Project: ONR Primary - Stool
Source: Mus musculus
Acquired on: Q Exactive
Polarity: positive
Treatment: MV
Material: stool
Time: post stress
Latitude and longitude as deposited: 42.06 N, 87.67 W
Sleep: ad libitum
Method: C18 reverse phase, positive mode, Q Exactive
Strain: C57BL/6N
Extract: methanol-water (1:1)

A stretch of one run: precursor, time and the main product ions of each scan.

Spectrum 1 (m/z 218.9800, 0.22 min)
VS [50-100%]: 218.984
S [15-50%]: 190.988,200.973
W [0-4%]: 84.960,134.999,162.994,172.978,182.961,191.989,201.974

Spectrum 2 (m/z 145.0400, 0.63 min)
VS [50-100%]: 122.019
S [15-50%]: 84.960,121.966
M [4-15%]: 97.008,98.097
W [0-4%]: 62.930,100.112,104.009,113.030,116.050

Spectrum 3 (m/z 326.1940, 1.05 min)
VS [50-100%]: 326.196
M [4-15%]: 62.998,70.065,223.120,226.144

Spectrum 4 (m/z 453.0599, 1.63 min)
VS [50-100%]: 264.018,282.028
S [15-50%]: 453.059
M [4-15%]: 220.028,238.040,246.009,256.050,265.022
W [0-4%]: 162.055,236.024

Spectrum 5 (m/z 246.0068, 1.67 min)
VS [50-100%]: 86.097,220.028,238.038
S [15-50%]: 56.965,206.013,210.044,224.023,236.022
M [4-15%]: 202.018,218.012

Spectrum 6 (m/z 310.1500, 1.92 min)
VS [50-100%]: 310.146
S [15-50%]: 146.027
M [4-15%]: 100.022,197.089

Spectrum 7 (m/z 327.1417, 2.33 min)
VS [50-100%]: 327.140
S [15-50%]: 265.104
M [4-15%]: 70.066,72.081,84.081,89.060,221.062,266.107,309.819

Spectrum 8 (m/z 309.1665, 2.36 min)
VS [50-100%]: 309.168
M [4-15%]: 84.081,209.128
W [0-4%]: 70.065,91.909,196.206,208.028

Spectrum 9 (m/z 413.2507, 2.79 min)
VS [50-100%]: 413.253
M [4-15%]: 70.066,84.081,86.097,162.156,212.070,405.232

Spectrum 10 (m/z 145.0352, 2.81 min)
VS [50-100%]: 122.019
S [15-50%]: 84.960
M [4-15%]: 97.008,117.070,121.966
W [0-4%]: 105.070

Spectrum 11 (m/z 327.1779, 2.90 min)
VS [50-100%]: 327.176
M [4-15%]: 70.066,74.060,84.081,86.097,120.880,152.071,187.900,236.932,265.178

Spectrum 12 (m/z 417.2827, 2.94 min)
VS [50-100%]: 417.280
M [4-15%]: 84.081,288.195,380.429

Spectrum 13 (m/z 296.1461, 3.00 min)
VS [50-100%]: 296.149
M [4-15%]: 62.942,80.981,84.081,278.173

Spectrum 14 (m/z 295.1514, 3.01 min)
VS [50-100%]: 295.150
M [4-15%]: 84.081,219.756,219.778,221.133,277.142

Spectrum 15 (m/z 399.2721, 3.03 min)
VS [50-100%]: 399.273
W [0-4%]: 53.002,70.065,84.081,146.037,197.079

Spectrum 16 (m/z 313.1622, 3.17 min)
VS [50-100%]: 313.160
S [15-50%]: 84.081
M [4-15%]: 59.029,78.966,104.020,108.052,140.957,149.059,263.825

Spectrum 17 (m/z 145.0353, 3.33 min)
VS [50-100%]: 122.019
M [4-15%]: 84.960,97.008,117.070,121.966
W [0-4%]: 104.008

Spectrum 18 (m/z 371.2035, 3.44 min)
VS [50-100%]: 371.203
M [4-15%]: 84.081,141.118
W [0-4%]: 57.996

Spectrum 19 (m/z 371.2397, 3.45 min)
VS [50-100%]: 371.240
W [0-4%]: 84.081,117.941,145.927,154.142,159.115,279.156

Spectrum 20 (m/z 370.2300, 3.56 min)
VS [50-100%]: 370.228
M [4-15%]: 351.213
W [0-4%]: 84.081,342.721

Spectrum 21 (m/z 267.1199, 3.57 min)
VS [50-100%]: 267.119
M [4-15%]: 83.995,84.081,93.070,107.049,108.990,119.086,138.127,167.178,204.175

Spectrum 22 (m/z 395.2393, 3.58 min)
VS [50-100%]: 395.243
M [4-15%]: 67.078,92.934,126.023,143.944,310.690,377.226

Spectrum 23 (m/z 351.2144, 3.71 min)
VS [50-100%]: 351.213
S [15-50%]: 333.205
M [4-15%]: 84.081,107.086,130.064,177.183,192.150,246.029,332.140

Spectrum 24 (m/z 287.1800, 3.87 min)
VS [50-100%]: 270.148
S [15-50%]: 228.138
M [4-15%]: 214.159,243.185,271.152
W [0-4%]: 130.065,159.092,200.143,212.143,226.159

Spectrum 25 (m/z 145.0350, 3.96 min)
VS [50-100%]: 122.019
S [15-50%]: 84.960
M [4-15%]: 97.007,117.070,121.966
W [0-4%]: 104.009,105.070

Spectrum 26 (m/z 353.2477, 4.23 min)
VS [50-100%]: 335.236
S [15-50%]: 81.070,95.085,105.070,145.101,157.101,159.117,169.101,211.149,235.147

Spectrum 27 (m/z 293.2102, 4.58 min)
VS [50-100%]: 151.112,293.209
S [15-50%]: 81.070,95.049,95.085,163.111,275.200
M [4-15%]: 93.070,107.085,119.086

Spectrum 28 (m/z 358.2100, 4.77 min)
VS [50-100%]: 317.178,335.189
M [4-15%]: 311.277,336.193,353.198
W [0-4%]: 55.959,56.965,81.070,95.086,333.174

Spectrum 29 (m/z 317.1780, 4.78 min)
VS [50-100%]: 317.179
S [15-50%]: 56.965
M [4-15%]: 71.952,81.070,222.870,277.140
W [0-4%]: 56.920

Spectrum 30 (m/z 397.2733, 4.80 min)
VS [50-100%]: 159.117,397.270
S [15-50%]: 161.132,173.132
M [4-15%]: 105.070,107.085,119.085,131.085,133.101,145.101

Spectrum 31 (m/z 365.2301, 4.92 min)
VS [50-100%]: 126.052,262.213,307.271,365.229
S [15-50%]: 240.232
M [4-15%]: 81.070,241.236,251.180,252.182,308.275

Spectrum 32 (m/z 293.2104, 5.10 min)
VS [50-100%]: 151.111,293.209
S [15-50%]: 81.070,95.049,95.085,275.201
M [4-15%]: 79.055,133.101,149.096,163.111

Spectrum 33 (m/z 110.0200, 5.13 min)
VS [50-100%]: 87.004
S [15-50%]: 77.999
M [4-15%]: 67.055,72.937,81.070,90.948,96.009
W [0-4%]: 88.004

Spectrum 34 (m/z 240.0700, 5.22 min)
VS [50-100%]: 105.034,162.019
M [4-15%]: 225.132
W [0-4%]: 69.070,84.960,139.006,157.103

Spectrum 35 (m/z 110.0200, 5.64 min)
VS [50-100%]: 87.004
S [15-50%]: 77.999
M [4-15%]: 67.055,72.937,96.009
W [0-4%]: 81.070,90.948

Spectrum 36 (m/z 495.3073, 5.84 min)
VS [50-100%]: 495.304
S [15-50%]: 104.107,184.074
M [4-15%]: 96.003,119.992,428.328
W [0-4%]: 51.896

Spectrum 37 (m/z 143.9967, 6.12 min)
VS [50-100%]: 84.960,121.966,122.019
S [15-50%]: 62.929
M [4-15%]: 97.008,102.970,103.955,120.024,120.965,128.062

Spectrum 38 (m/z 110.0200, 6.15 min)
VS [50-100%]: 87.004
S [15-50%]: 77.999
M [4-15%]: 67.054,72.937,96.009
W [0-4%]: 55.055,81.070,86.006,90.948

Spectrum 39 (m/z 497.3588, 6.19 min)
VS [50-100%]: 184.073
S [15-50%]: 75.908,110.979,159.127,286.844,297.353
M [4-15%]: 58.070

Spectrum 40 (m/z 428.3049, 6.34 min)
VS [50-100%]: 115.036,428.305
S [15-50%]: 81.070,154.148
M [4-15%]: 164.897,293.020,340.730

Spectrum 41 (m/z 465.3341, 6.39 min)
VS [50-100%]: 465.336
S [15-50%]: 305.208
M [4-15%]: 54.034,196.792,261.201

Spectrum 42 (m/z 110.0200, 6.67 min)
VS [50-100%]: 87.004
S [15-50%]: 77.999
M [4-15%]: 67.055,72.937,90.948,96.009

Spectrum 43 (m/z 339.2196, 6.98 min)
VS [50-100%]: 321.209,339.220
W [0-4%]: 106.132,306.992

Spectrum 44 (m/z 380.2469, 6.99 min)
VS [50-100%]: 321.209,339.221
S [15-50%]: 357.232
M [4-15%]: 247.871,264.300,340.224
W [0-4%]: 184.088

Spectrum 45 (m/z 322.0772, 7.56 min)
VS [50-100%]: 299.061
S [15-50%]: 283.030
M [4-15%]: 281.050,300.061
W [0-4%]: 266.998

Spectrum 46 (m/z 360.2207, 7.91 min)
VS [50-100%]: 319.193,337.206
M [4-15%]: 142.175,259.015,351.785

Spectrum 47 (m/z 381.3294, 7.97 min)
VS [50-100%]: 381.328
S [15-50%]: 129.048,145.042
M [4-15%]: 50.021,70.008,82.931,167.091,363.318

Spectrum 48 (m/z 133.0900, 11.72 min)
VS [50-100%]: 89.060
S [15-50%]: 64.927
M [4-15%]: 86.887

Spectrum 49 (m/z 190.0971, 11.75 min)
VS [50-100%]: 190.096
S [15-50%]: 107.060,125.071,148.087
M [4-15%]: 84.044,149.071,149.082,172.087,173.082
W [0-4%]: 108.056

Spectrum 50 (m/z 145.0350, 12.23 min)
VS [50-100%]: 122.019
S [15-50%]: 121.966
M [4-15%]: 62.929,84.960,97.008
W [0-4%]: 78.997,102.970,103.955,104.009
